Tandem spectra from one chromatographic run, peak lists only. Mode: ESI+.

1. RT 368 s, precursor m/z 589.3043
111.079, 277 | 124.087, 656 | 125.097, 330 | 151.112, 416 | 182.028, 462 | 186.027, 354 | 204.044, 541 | 238.052, 245 | 242.155, 251 | 246.150, 585 |
256.101, 875 | 262.141, 291 | 270.146, 267 | 272.166, 299 | 280.100, 365 | 286.178, 388 | 293.210, 370 | 298.111, 344 | 305.104, 489 | 310.110, 1000 |
328.122, 561 | 333.202, 283 | 334.111, 431 | 350.143, 344 | 352.122, 700 | 448.215, 248 | 449.221, 285 | 466.224, 813

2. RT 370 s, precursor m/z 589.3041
91.052, 271 | 97.102, 219 | 123.120, 281 | 124.087, 448 | 146.060, 465 | 182.030, 398 | 186.031, 532 | 204.044, 540 | 214.016, 188 | 218.154, 355 |
246.147, 333 | 256.100, 643 | 270.116, 211 | 272.165, 326 | 280.102, 1000 | 290.174, 252 | 293.212, 245 | 298.111, 844 | 299.114, 189 | 310.111, 510 |
328.120, 270 | 334.107, 292 | 335.109, 231 | 350.145, 351 | 352.121, 636 | 448.222, 224 | 466.226, 192 | 467.229, 266

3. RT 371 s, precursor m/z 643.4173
93.070, 19 | 110.073, 23 | 120.969, 18 | 129.100, 19 | 135.118, 18 | 136.062, 18 | 166.153, 17 | 200.037, 19 | 205.093, 18 | 248.122, 17 |
293.210, 40 | 295.232, 34 | 304.176, 18 | 320.694, 18 | 331.187, 59 | 332.187, 24 | 333.204, 1000 | 333.262, 21 | 334.207, 280 | 334.259, 19 |
335.218, 394 | 335.282, 27 | 336.219, 72 | 337.102, 23 | 337.238, 36 | 349.169, 31 | 528.070, 20 | 641.257, 27

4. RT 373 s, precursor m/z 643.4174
65.939, 61 | 95.052, 76 | 107.084, 66 | 111.047, 67 | 155.113, 71 | 161.139, 62 | 164.072, 54 | 182.026, 57 | 250.112, 64 | 331.188, 117 |
333.204, 1000 | 333.251, 93 | 334.205, 242 | 335.221, 357 | 336.225, 73 | 359.220, 55 | 379.908, 62 | 404.124, 66 | 426.973, 66 | 427.252, 63 |
443.265, 57 | 456.194, 54 | 462.205, 62 | 465.223, 55 | 478.923, 60 | 485.261, 55 | 567.213, 60 | 577.188, 54

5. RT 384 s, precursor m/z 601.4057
59.063, 21 | 97.102, 29 | 101.075, 25 | 103.051, 24 | 108.043, 27 | 109.103, 21 | 129.079, 21 | 145.048, 22 | 174.137, 24 | 216.092, 21 |
290.189, 41 | 291.193, 726 | 292.196, 170 | 293.202, 29 | 294.202, 30 | 308.228, 22 | 313.061, 23 | 313.198, 21 | 315.197, 33 | 317.664, 22 |
331.184, 21 | 333.204, 1000 | 334.207, 236 | 335.210, 21 | 339.287, 55 | 349.161, 24 | 371.194, 21 | 490.200, 25

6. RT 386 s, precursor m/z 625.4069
156.077, 24 | 157.080, 11 | 182.024, 13 | 183.030, 10 | 184.026, 11 | 217.128, 12 | 246.153, 12 | 280.100, 14 | 290.927, 13 | 310.105, 11 |
314.177, 11 | 315.193, 396 | 316.197, 86 | 331.151, 13 | 331.190, 15 | 333.107, 12 | 333.204, 1000 | 334.205, 168 | 335.212, 60 | 349.168, 12 |
350.178, 11 | 367.180, 10 | 413.980, 18 | 467.234, 11 | 477.997, 12 | 540.010, 28 | 622.028, 122 | 623.031, 33

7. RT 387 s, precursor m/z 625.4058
125.097, 27 | 156.077, 38 | 157.082, 19 | 182.029, 23 | 239.131, 26 | 257.106, 17 | 262.143, 16 | 275.087, 17 | 275.156, 28 | 313.168, 33 |
315.193, 236 | 316.197, 78 | 331.181, 32 | 333.204, 1000 | 334.207, 210 | 335.211, 50 | 347.215, 21 | 349.173, 27 | 349.965, 19 | 367.180, 88 |
368.180, 25 | 385.186, 30 | 393.977, 19 | 415.984, 16 | 540.013, 20 | 558.021, 22 | 622.029, 153 | 623.031, 64

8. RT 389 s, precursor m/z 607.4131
124.879, 34 | 139.901, 37 | 173.073, 28 | 174.888, 34 | 179.048, 32 | 193.133, 37 | 203.115, 33 | 275.199, 46 | 281.119, 28 | 291.191, 38 |
297.198, 70 | 298.209, 34 | 299.203, 33 | 309.092, 27 | 315.194, 953 | 316.195, 251 | 317.206, 83 | 322.212, 30 | 331.161, 42 | 331.189, 125 |
332.188, 38 | 333.204, 1000 | 334.209, 212 | 335.216, 55 | 339.194, 33 | 349.166, 53 | 367.183, 33 | 468.121, 28

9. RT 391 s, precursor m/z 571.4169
85.989, 86 | 124.088, 92 | 135.115, 80 | 147.119, 75 | 156.009, 89 | 184.075, 250 | 212.038, 117 | 228.069, 71 | 232.077, 70 | 243.991, 74 |
257.208, 80 | 261.143, 75 | 262.051, 116 | 275.149, 80 | 294.202, 78 | 295.222, 97 | 296.229, 76 | 297.205, 1000 | 298.207, 273 | 299.206, 142 |
301.222, 103 | 303.172, 70 | 311.147, 75 | 311.184, 96 | 313.265, 72 | 331.197, 91 | 333.202, 116 | 350.138, 78

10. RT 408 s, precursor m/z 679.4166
109.097, 20 | 130.899, 26 | 144.994, 139 | 146.993, 22 | 151.073, 23 | 189.996, 22 | 260.199, 30 | 263.197, 59 | 264.207, 22 | 269.096, 21 |
313.180, 611 | 314.184, 168 | 315.180, 44 | 317.206, 108 | 318.214, 26 | 335.218, 52 | 349.147, 27 | 350.240, 22 | 353.205, 21 | 365.146, 22 |
368.152, 30 | 385.201, 1000 | 386.205, 317 | 387.194, 61 | 387.251, 48 | 387.292, 21 | 388.206, 27 | 407.191, 31

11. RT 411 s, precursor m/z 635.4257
91.054, 17 | 142.941, 12 | 159.927, 12 | 173.128, 14 | 185.077, 14 | 247.208, 12 | 250.080, 14 | 273.191, 13 | 277.217, 17 | 316.690, 12 |
317.209, 574 | 318.209, 117 | 333.165, 20 | 339.190, 266 | 339.253, 27 | 340.193, 62 | 340.290, 12 | 340.411, 12 | 340.946, 13 | 341.209, 1000 |
342.212, 215 | 342.287, 14 | 343.215, 58 | 344.210, 19 | 351.184, 20 | 357.201, 13 | 401.668, 13 | 418.218, 12

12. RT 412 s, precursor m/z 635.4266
155.110, 70 | 181.120, 60 | 182.122, 60 | 184.071, 58 | 208.102, 61 | 231.083, 62 | 239.152, 61 | 270.116, 70 | 277.217, 77 | 302.210, 61 |
317.207, 644 | 318.215, 159 | 319.222, 58 | 335.995, 71 | 337.195, 83 | 339.189, 586 | 339.244, 64 | 340.194, 116 | 341.209, 1000 | 342.211, 303 |
343.224, 64 | 344.217, 62 | 351.184, 72 | 353.198, 65 | 356.144, 60 | 356.219, 59 | 365.109, 59 | 533.262, 63

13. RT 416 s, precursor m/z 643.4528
106.066, 47 | 133.103, 36 | 186.028, 42 | 187.157, 40 | 189.009, 41 | 200.023, 38 | 239.139, 41 | 242.998, 37 | 245.151, 38 | 274.095, 37 |
317.209, 302 | 317.265, 38 | 318.208, 71 | 319.222, 35 | 323.072, 49 | 333.271, 35 | 343.160, 47 | 349.148, 49 | 349.234, 1000 | 350.238, 303 |
350.304, 45 | 351.246, 47 | 367.160, 126 | 368.165, 36 | 402.179, 39 | 514.990, 42 | 561.400, 38 | 562.390, 40

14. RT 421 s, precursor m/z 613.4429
75.060, 20 | 87.048, 27 | 130.100, 21 | 149.024, 19 | 149.061, 18 | 173.170, 21 | 202.143, 19 | 205.064, 19 | 218.019, 22 | 221.080, 23 |
228.919, 22 | 249.182, 19 | 255.161, 20 | 279.238, 24 | 280.235, 28 | 316.988, 23 | 317.209, 829 | 317.257, 26 | 318.212, 245 | 319.225, 1000 |
319.265, 33 | 320.228, 189 | 320.271, 20 | 321.235, 61 | 322.344, 19 | 335.124, 18 | 341.210, 25 | 392.309, 19

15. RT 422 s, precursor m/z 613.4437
105.071, 24 | 149.083, 22 | 153.133, 19 | 169.126, 21 | 187.114, 20 | 205.150, 20 | 209.150, 21 | 216.121, 21 | 218.927, 19 | 222.080, 19 |
227.133, 19 | 227.202, 32 | 258.327, 22 | 279.233, 24 | 280.234, 49 | 283.977, 19 | 298.259, 31 | 315.188, 32 | 317.209, 666 | 317.331, 23 |
318.214, 133 | 319.225, 1000 | 319.690, 22 | 320.228, 82 | 321.237, 37 | 339.191, 33 | 343.222, 35 | 472.190, 21

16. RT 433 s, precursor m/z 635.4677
111.118, 10 | 156.077, 13 | 157.068, 14 | 164.988, 10 | 211.206, 21 | 285.243, 61 | 301.146, 17 | 307.231, 16 | 319.157, 31 | 320.148, 10 |
322.227, 14 | 329.249, 12 | 343.224, 11 | 350.237, 15 | 351.235, 45 | 352.234, 11 | 357.171, 13 | 375.184, 52 | 376.185, 19 | 377.184, 10 |
384.279, 10 | 385.275, 11 | 386.282, 16 | 424.272, 15 | 425.268, 40 | 568.370, 10 | 633.326, 11 | 635.468, 1000

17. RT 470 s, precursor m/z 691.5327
157.068, 8 | 221.012, 13 | 239.022, 17 | 239.130, 14 | 239.237, 22 | 240.130, 15 | 241.022, 8 | 243.017, 8 | 313.276, 16 | 335.258, 9 |
358.249, 12 | 358.749, 15 | 359.247, 17 | 359.744, 9 | 362.264, 13 | 362.763, 11 | 365.267, 9 | 378.267, 11 | 379.266, 20 | 385.209, 11 |
403.218, 35 | 404.222, 8 | 435.291, 27 | 453.307, 15 | 459.241, 9 | 477.251, 19 | 479.252, 8 | 691.533, 1000

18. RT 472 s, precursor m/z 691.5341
157.069, 13 | 184.072, 13 | 239.023, 12 | 239.128, 9 | 239.241, 12 | 240.129, 13 | 241.023, 21 | 243.020, 10 | 243.141, 9 | 335.254, 12 |
358.243, 17 | 359.246, 11 | 360.246, 8 | 365.268, 25 | 378.265, 12 | 379.265, 27 | 403.216, 27 | 404.222, 17 | 405.224, 14 | 413.312, 9 |
415.323, 10 | 434.300, 10 | 435.293, 16 | 436.297, 11 | 452.298, 12 | 453.306, 25 | 454.315, 8 | 691.534, 1000

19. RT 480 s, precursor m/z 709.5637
101.041, 17 | 157.068, 59 | 163.150, 19 | 265.258, 17 | 313.279, 18 | 339.296, 22 | 350.258, 18 | 353.270, 1000 | 354.272, 245 | 355.278, 44 |
356.282, 18 | 363.271, 24 | 376.280, 15 | 376.773, 21 | 377.269, 16 | 378.337, 24 | 379.216, 15 | 379.285, 818 | 379.331, 33 | 380.288, 208 |
381.293, 43 | 412.313, 21 | 413.309, 48 | 438.324, 19 | 439.326, 45 | 577.522, 33 | 676.550, 16 | 677.556, 27

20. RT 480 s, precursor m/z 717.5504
133.087, 20 | 135.122, 15 | 157.068, 17 | 165.162, 17 | 184.076, 27 | 241.024, 14 | 244.154, 16 | 247.249, 21 | 269.139, 14 | 293.223, 19 |
356.192, 14 | 359.168, 22 | 363.266, 24 | 365.261, 16 | 376.277, 31 | 376.773, 14 | 378.269, 17 | 379.268, 16 | 389.277, 15 | 403.219, 16 |
407.298, 15 | 411.218, 15 | 413.224, 14 | 435.293, 17 | 453.303, 23 | 461.313, 19 | 715.540, 19 | 717.549, 1000

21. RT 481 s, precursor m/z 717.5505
83.091, 36 | 86.097, 28 | 89.064, 36 | 109.102, 26 | 133.090, 30 | 162.083, 28 | 184.078, 71 | 200.968, 26 | 220.184, 29 | 241.255, 31 |
295.146, 28 | 314.282, 30 | 335.164, 29 | 337.174, 42 | 339.293, 37 | 355.198, 38 | 379.264, 50 | 380.274, 28 | 385.761, 28 | 391.249, 29 |
435.304, 30 | 452.302, 30 | 455.502, 30 | 555.910, 29 | 638.582, 30 | 714.514, 64 | 715.542, 29 | 717.550, 1000

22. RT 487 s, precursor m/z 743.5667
141.031, 9 | 157.066, 10 | 266.269, 10 | 339.147, 11 | 339.289, 8 | 355.200, 10 | 361.276, 16 | 379.283, 22 | 380.290, 9 | 384.188, 12 |
386.277, 9 | 404.285, 15 | 405.280, 54 | 406.282, 10 | 441.319, 8 | 461.307, 11 | 478.324, 10 | 479.319, 21 | 480.321, 13 | 625.518, 11 |
626.518, 10 | 647.474, 13 | 691.765, 8 | 705.570, 15 | 732.136, 8 | 740.564, 9 | 741.552, 14 | 743.567, 1000

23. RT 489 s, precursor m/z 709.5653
95.086, 24 | 100.046, 22 | 135.117, 38 | 142.936, 23 | 157.069, 36 | 161.049, 26 | 217.083, 29 | 239.124, 22 | 239.164, 26 | 313.276, 28 |
351.243, 28 | 353.269, 466 | 354.272, 88 | 355.277, 28 | 367.293, 42 | 377.276, 36 | 379.286, 1000 | 380.291, 197 | 381.292, 87 | 409.243, 26 |
412.310, 43 | 413.321, 23 | 438.336, 23 | 439.331, 24 | 676.566, 25 | 677.583, 43 | 706.554, 45 | 707.576, 29

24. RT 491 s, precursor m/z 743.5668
103.053, 41 | 135.013, 75 | 135.043, 38 | 138.060, 30 | 146.109, 33 | 157.070, 32 | 184.078, 31 | 255.065, 34 | 276.162, 31 | 277.234, 32 |
325.202, 38 | 327.296, 39 | 331.224, 38 | 385.185, 47 | 387.290, 35 | 390.112, 47 | 405.278, 33 | 413.226, 31 | 440.325, 50 | 479.320, 50 |
506.321, 34 | 527.116, 32 | 647.462, 57 | 674.325, 34 | 679.425, 34 | 740.524, 34 | 741.549, 34 | 743.568, 1000

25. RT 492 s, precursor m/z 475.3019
103.073, 96 | 121.019, 106 | 126.116, 107 | 135.119, 142 | 159.909, 92 | 161.138, 115 | 168.873, 105 | 175.017, 100 | 179.074, 83 | 187.157, 97 |
195.135, 86 | 203.144, 92 | 233.039, 85 | 251.051, 1000 | 252.055, 142 | 289.062, 82 | 307.113, 934 | 308.119, 348 | 309.120, 82 | 315.256, 82 |
361.817, 143 | 363.084, 86 | 363.174, 755 | 364.175, 325 | 365.180, 82 | 420.233, 97 | 472.337, 89 | 473.368, 150

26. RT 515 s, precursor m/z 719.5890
179.151, 39 | 184.078, 40 | 186.090, 44 | 211.061, 40 | 219.849, 41 | 233.183, 45 | 242.287, 40 | 256.991, 39 | 358.313, 43 | 361.270, 53 |
363.245, 42 | 365.120, 40 | 365.310, 215 | 366.035, 40 | 372.157, 40 | 374.158, 44 | 381.038, 39 | 381.307, 74 | 435.288, 51 | 531.871, 40 |
547.429, 55 | 649.202, 44 | 657.410, 46 | 683.486, 40 | 699.666, 45 | 717.440, 50 | 717.776, 43 | 719.585, 1000

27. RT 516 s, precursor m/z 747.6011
97.107, 30 | 133.086, 42 | 135.117, 33 | 142.953, 31 | 161.136, 32 | 172.963, 31 | 184.080, 46 | 184.216, 30 | 213.116, 33 | 221.142, 38 |
313.312, 31 | 366.309, 31 | 387.022, 30 | 393.289, 50 | 406.326, 33 | 407.228, 34 | 407.302, 35 | 441.348, 42 | 452.362, 34 | 459.135, 30 |
481.396, 37 | 531.046, 32 | 605.484, 44 | 658.104, 31 | 709.375, 31 | 709.661, 31 | 745.510, 46 | 747.602, 1000

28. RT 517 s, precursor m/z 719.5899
115.842, 70 | 127.041, 94 | 129.099, 112 | 141.166, 88 | 177.095, 71 | 184.078, 148 | 232.086, 83 | 242.289, 76 | 247.171, 84 | 262.260, 83 |
263.265, 88 | 283.132, 74 | 295.128, 90 | 316.208, 98 | 330.849, 97 | 337.131, 77 | 358.190, 95 | 362.246, 88 | 363.344, 84 | 365.095, 95 |
365.308, 246 | 392.863, 104 | 399.205, 74 | 448.902, 81 | 569.267, 97 | 623.227, 74 | 651.679, 78 | 719.585, 1000

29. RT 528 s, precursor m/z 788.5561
125.003, 193 | 166.062, 83 | 184.078, 1000 | 185.077, 89 | 237.003, 68 | 242.139, 71 | 261.177, 77 | 262.184, 79 | 287.174, 107 | 339.303, 77 |
354.087, 69 | 368.349, 88 | 376.092, 76 | 380.977, 86 | 384.228, 68 | 409.894, 68 | 621.449, 68 | 623.889, 69 | 648.462, 80 | 692.624, 69 |
702.300, 79 | 720.380, 76 | 735.661, 69 | 746.979, 82 | 771.999, 71 | 772.563, 68 | 785.491, 82 | 788.555, 109

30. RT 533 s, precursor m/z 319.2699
91.056, 916 | 93.072, 424 | 95.088, 305 | 105.072, 774 | 107.089, 588 | 119.088, 1000 | 121.103, 879 | 131.088, 840 | 133.106, 562 | 135.083, 349 |
135.120, 585 | 143.089, 299 | 145.104, 922 | 147.119, 595 | 149.100, 325 | 157.105, 327 | 161.105, 441 | 161.136, 585 | 171.121, 386 | 175.113, 404 |
175.153, 379 | 185.137, 424 | 189.170, 396 | 203.147, 310 | 203.183, 499 | 245.230, 282 | 269.231, 319 | 287.243, 338

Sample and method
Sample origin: Homo sapiens
MS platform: maXis
Method: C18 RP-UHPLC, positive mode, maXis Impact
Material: breast milk
Extract: 50% methanol
Dataset: Breast Milk metabolomics - Solvent Screen - take 2
Keywords: human samples, breast milk
Repository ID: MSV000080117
